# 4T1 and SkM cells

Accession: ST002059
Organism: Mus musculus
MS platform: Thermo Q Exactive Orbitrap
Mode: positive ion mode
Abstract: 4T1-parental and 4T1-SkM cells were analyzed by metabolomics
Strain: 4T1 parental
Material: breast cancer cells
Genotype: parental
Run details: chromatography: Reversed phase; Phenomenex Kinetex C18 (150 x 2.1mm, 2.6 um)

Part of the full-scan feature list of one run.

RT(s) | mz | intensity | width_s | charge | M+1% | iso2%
42 | 218.943 | 6.9e4 | 3 | - | - | -
42 | 274.990 | 6.1e4 | 5 | - | - | -
42 | 676.796 | 5.7e4 | 2 | - | - | -
42 | 330.894 | 5.6e4 | 5 | - | - | -
42 | 584.761 | 5.2e4 | 3 | - | - | -
42 | 266.877 | 5.1e4 | 3 | - | - | -
42 | 704.720 | 4.9e4 | 2 | - | - | -
42 | 384.869 | 4.7e4 | 3 | - | - | -
42 | 242.929 | 4.4e4 | 2 | - | - | -
42 | 576.756 | 4.4e4 | 2 | - | - | -
42 | 244.079 | 4.3e4 | 2 | - | - | -
42 | 368.023 | 3.5e4 | 2 | - | - | -
42 | 720.663 | 3.2e4 | 2 | - | - | -
42 | 228.232 | 3.2e4 | 2 | - | - | -
42 | 252.174 | 3.2e4 | 3 | - | - | -
42 | 598.738 | 2.9e4 | 2 | - | - | -
43 | 146.117 | 3.3e5 | 2 | - | - | -
43 | 210.128 | 2.5e5 | 76 | - | - | -
43 | 127.039 | 2.3e5 | 64 | - | - | -
43 | 522.761 | 1.1e5 | 4 | - | - | -
43 | 556.837 | 6.3e4 | 2 | - | - | -
43 | 616.774 | 4.6e4 | 1 | - | - | -
43 | 75.100 | 3.6e4 | 3 | - | - | -
43 | 718.697 | 3.4e4 | 2 | - | - | -
43 | 209.120 | 6.0e4 | 5 | - | - | -
43 | 698.778 | 5.1e4 | 2 | - | - | -
43 | 174.112 | 5.0e4 | 2 | - | - | -
43 | 211.136 | 3.5e4 | 2 | - | - | -
43 | 129.091 | 3.3e4 | 60 | - | - | -
43 | 118.050 | 3.0e4 | 3 | - | - | -
43 | 124.039 | 6.9e4 | 3 | - | - | -
43 | 448.667 | 3.1e4 | 2 | - | - | -
44 | 144.102 | 1.3e5 | 4 | - | - | -
44 | 208.118 | 5.4e4 | 2 | - | - | -
44 | 174.039 | 4.9e4 | 2 | - | - | -
44 | 171.063 | 4.5e4 | 10 | - | - | -
44 | 138.055 | 4.0e4 | 5 | - | - | -
44 | 139.112 | 3.0e4 | 10 | - | - | -
44 | 203.067 | 2.6e4 | 4 | - | - | -
44 | 159.063 | 2.4e4 | 1 | - | - | -
44 | 187.126 | 5.3e4 | 63 | - | - | -
44 | 144.138 | 3.5e4 | 11 | - | - | -
44 | 110.060 | 2.7e4 | 10 | - | - | -
44 | 72.044 | 2.5e4 | 2 | - | - | -
44 | 86.060 | 1.2e5 | 70 | - | - | -
44 | 98.060 | 4.7e4 | 64 | - | - | -
44 | 217.104 | 3.6e4 | 10 | - | - | -
44 | 632.593 | 3.4e4 | 2 | - | - | -
45 | 310.759 | 3.9e4 | 4 | - | - | -
45 | 290.802 | 3.7e4 | 5 | - | - | -
45 | 324.735 | 2.9e4 | 3 | - | - | -
45 | 173.092 | 7.1e4 | 3 | - | - | -
45 | 211.131 | 4.2e4 | 12 | - | - | -
45 | 119.082 | 3.9e4 | 9 | - | - | -
45 | 139.050 | 2.6e5 | 1 | - | - | -
45 | 88.039 | 1.2e5 | 32 | - | - | -
45 | 87.092 | 8.0e4 | 5 | - | - | -
45 | 324.877 | 3.9e4 | 8 | - | - | -
45 | 370.762 | 2.9e4 | 3 | - | - | -
45 | 103.087 | 2.8e4 | 5 | - | - | -
45 | 89.071 | 2.7e4 | 10 | - | - | -
46 | 231.874 | 8.6e4 | 6 | - | - | -
46 | 233.871 | 8.4e4 | 5 | - | - | -
46 | 250.803 | 8.1e4 | 4 | - | - | -
46 | 249.108 | 7.7e4 | 3 | - | - | -
46 | 124.039 | 7.0e4 | 3 | - | - | -
46 | 308.762 | 6.8e4 | 4 | - | - | -
46 | 248.806 | 6.3e4 | 4 | - | - | -
46 | 254.845 | 5.8e4 | 5 | - | - | -
46 | 301.141 | 5.4e4 | 12 | - | - | -
46 | 376.848 | 4.9e4 | 5 | - | - | -
46 | 208.859 | 4.7e4 | 4 | - | - | -
46 | 291.830 | 4.7e4 | 5 | - | - | -
46 | 134.081 | 4.6e4 | 2 | - | - | -
46 | 314.848 | 4.4e4 | 8 | - | - | -
46 | 330.821 | 3.9e4 | 6 | - | - | -
46 | 336.830 | 3.8e4 | 3 | - | - | -
46 | 306.765 | 3.6e4 | 3 | - | - | -
46 | 210.856 | 3.6e4 | 4 | - | - | -
46 | 206.820 | 3.6e4 | 4 | - | - | -
46 | 102.128 | 3.6e4 | 10 | - | - | -
46 | 352.803 | 3.2e4 | 3 | - | - | -
46 | 235.868 | 3.2e4 | 3 | - | - | -
46 | 312.803 | 3.1e4 | 3 | - | - | -
46 | 440.892 | 3.1e4 | 3 | - | - | -
46 | 128.107 | 3.0e4 | 10 | - | - | -
46 | 252.800 | 2.9e4 | 4 | - | - | -
46 | 257.897 | 2.6e4 | 3 | - | - | -
46 | 347.025 | 2.7e5 | 2 | - | - | -
46 | 325.043 | 2.0e5 | 2 | - | - | -
46 | 369.007 | 1.6e5 | 2 | - | - | -
46 | 320.933 | 9.2e4 | 4 | - | - | -
46 | 268.820 | 6.6e4 | 7 | - | - | -
46 | 190.848 | 6.4e4 | 7 | - | - | -
46 | 192.845 | 6.3e4 | 7 | - | - | -
46 | 466.984 | 5.6e4 | 2 | - | - | -
46 | 192.032 | 4.1e4 | 6 | - | - | -
46 | 289.833 | 3.7e4 | 4 | - | - | -
46 | 274.830 | 3.4e4 | 4 | - | - | -
46 | 235.916 | 2.0e5 | 7 | - | - | -
46 | 298.951 | 1.3e5 | 4 | - | - | -
46 | 258.933 | 9.0e4 | 4 | - | - | -
46 | 252.848 | 8.6e4 | 6 | - | - | -
46 | 214.942 | 7.8e4 | 6 | - | - | -
46 | 175.913 | 7.7e4 | 7 | - | - | -
46 | 262.877 | 6.3e4 | 7 | - | - | -
46 | 237.913 | 5.8e4 | 6 | - | - | -
46 | 313.888 | 4.7e4 | 6 | - | - | -
46 | 216.940 | 4.7e4 | 7 | - | - | -
46 | 582.060 | 4.5e4 | 5 | - | - | -
46 | 252.944 | 4.1e4 | 9 | - | - | -
46 | 231.903 | 3.7e4 | 8 | - | - | -
46 | 191.927 | 3.7e4 | 6 | - | - | -
46 | 212.953 | 3.6e4 | 3 | - | - | -
46 | 230.964 | 3.5e4 | 8 | - | - | -
47 | 330.073 | 2.8e5 | 2 | - | - | -
47 | 173.916 | 1.2e5 | 8 | - | - | -
47 | 132.987 | 1.1e5 | 5 | - | - | -
47 | 352.055 | 1.1e5 | 2 | - | - | -
47 | 251.888 | 8.3e4 | 7 | - | - | -
47 | 118.123 | 8.0e4 | 2 | - | - | -
47 | 111.541 | 8.0e4 | 3 | - | - | -
47 | 174.957 | 6.0e4 | 11 | - | - | -
47 | 560.078 | 5.5e4 | 11 | - | - | -
47 | 270.817 | 4.5e4 | 6 | - | - | -
47 | 270.933 | 4.2e4 | 9 | - | - | -
47 | 378.892 | 4.1e4 | 4 | - | - | -
47 | 256.890 | 3.9e4 | 5 | - | - | -
47 | 181.083 | 3.8e4 | 8 | - | - | -
47 | 293.874 | 3.8e4 | 5 | - | - | -
47 | 418.910 | 3.6e4 | 3 | - | - | -
47 | 260.930 | 3.3e4 | 3 | - | - | -
47 | 316.892 | 3.0e4 | 3 | - | - | -
47 | 189.888 | 2.8e4 | 3 | - | - | -
47 | 175.119 | 2.8e4 | 5 | - | - | -
47 | 187.108 | 9.5e4 | 2 | - | - | -
47 | 183.945 | 7.3e4 | 8 | - | - | -
47 | 124.039 | 6.5e4 | 6 | - | - | -
47 | 99.014 | 4.8e4 | 3 | - | - | -
47 | 190.972 | 4.4e4 | 7 | - | - | -
47 | 274.900 | 3.9e4 | 7 | - | - | -
47 | 253.885 | 2.7e4 | 5 | - | - | -
47 | 200.877 | 2.4e4 | 6 | - | - | -
47 | 195.138 | 2.3e4 | 5 | - | - | -
48 | 245.945 | 1.2e5 | 8 | - | - | -
48 | 297.916 | 1.0e5 | 7 | - | - | -
48 | 193.930 | 7.7e4 | 14 | - | - | -
48 | 372.545 | 5.6e4 | 3 | - | - | -
48 | 157.011 | 5.0e4 | 3 | - | - | -
48 | 195.099 | 4.5e4 | 11 | - | - | -
48 | 168.961 | 4.4e4 | 7 | - | - | -
48 | 291.906 | 4.4e4 | 9 | - | - | -
48 | 185.942 | 3.6e4 | 4 | - | - | -
48 | 276.969 | 3.2e4 | 2 | - | - | -
48 | 212.900 | 3.0e4 | 6 | - | - | -
48 | 214.002 | 2.8e4 | 2 | - | - | -
48 | 354.867 | 2.7e4 | 4 | - | - | -
48 | 187.133 | 2.3e4 | 5 | - | - | -
48 | 275.934 | 1.2e5 | 8 | - | - | -
48 | 229.907 | 9.2e4 | 9 | - | - | -
48 | 236.957 | 6.9e4 | 9 | - | - | -
48 | 222.929 | 5.3e4 | 10 | - | - | -
48 | 204.918 | 5.2e4 | 9 | - | - | -
48 | 189.959 | 4.4e4 | 7 | - | - | -
48 | 193.131 | 4.0e4 | 7 | - | - | -
48 | 198.011 | 7.2e4 | 8 | - | - | -
48 | 277.103 | 6.0e4 | 1 | - | - | -
48 | 211.940 | 5.8e4 | 10 | - | - | -
48 | 264.989 | 5.4e4 | 8 | - | - | -
48 | 205.118 | 5.3e4 | 1 | - | - | -
48 | 162.076 | 3.2e4 | 1 | - | - | -
48 | 242.642 | 3.0e4 | 2 | - | - | -
48 | 472.000 | 2.5e4 | 5 | - | - | -
48 | 200.007 | 2.3e4 | 6 | - | - | -
49 | 234.956 | 2.2e5 | 8 | - | - | -
49 | 174.953 | 1.7e5 | 10 | - | - | -
49 | 110.522 | 1.1e5 | 4 | - | - | -
49 | 213.983 | 9.7e4 | 9 | - | - | -
49 | 226.951 | 4.6e4 | 6 | - | - | -
49 | 158.964 | 4.1e4 | 4 | - | - | -
49 | 156.984 | 2.0e5 | 8 | - | - | -
49 | 324.033 | 1.8e5 | 1 | - | - | -
49 | 177.958 | 1.7e5 | 8 | - | - | -
49 | 245.113 | 1.6e5 | 2 | - | - | -
49 | 386.033 | 1.5e5 | 1 | - | - | -
49 | 238.927 | 9.0e4 | 8 | - | - | -
49 | 158.981 | 7.2e4 | 8 | - | - | -
49 | 174.995 | 6.8e4 | 8 | - | - | -
49 | 201.986 | 6.7e4 | 8 | - | - | -
49 | 99.014 | 6.4e4 | 3 | - | - | -
49 | 115.957 | 4.6e4 | 8 | - | - | -
49 | 158.986 | 4.5e4 | 8 | - | - | -
49 | 260.011 | 4.1e4 | 7 | - | - | -
49 | 316.961 | 3.7e4 | 8 | - | - | -
49 | 126.989 | 3.6e4 | 5 | - | - | -
49 | 238.952 | 3.2e4 | 6 | - | - | -
49 | 105.520 | 3.2e4 | 5 | - | - | -
49 | 196.017 | 3.1e4 | 4 | - | - | -
49 | 124.544 | 3.0e4 | 4 | - | - | -
49 | 194.103 | 3.0e4 | 1 | - | - | -
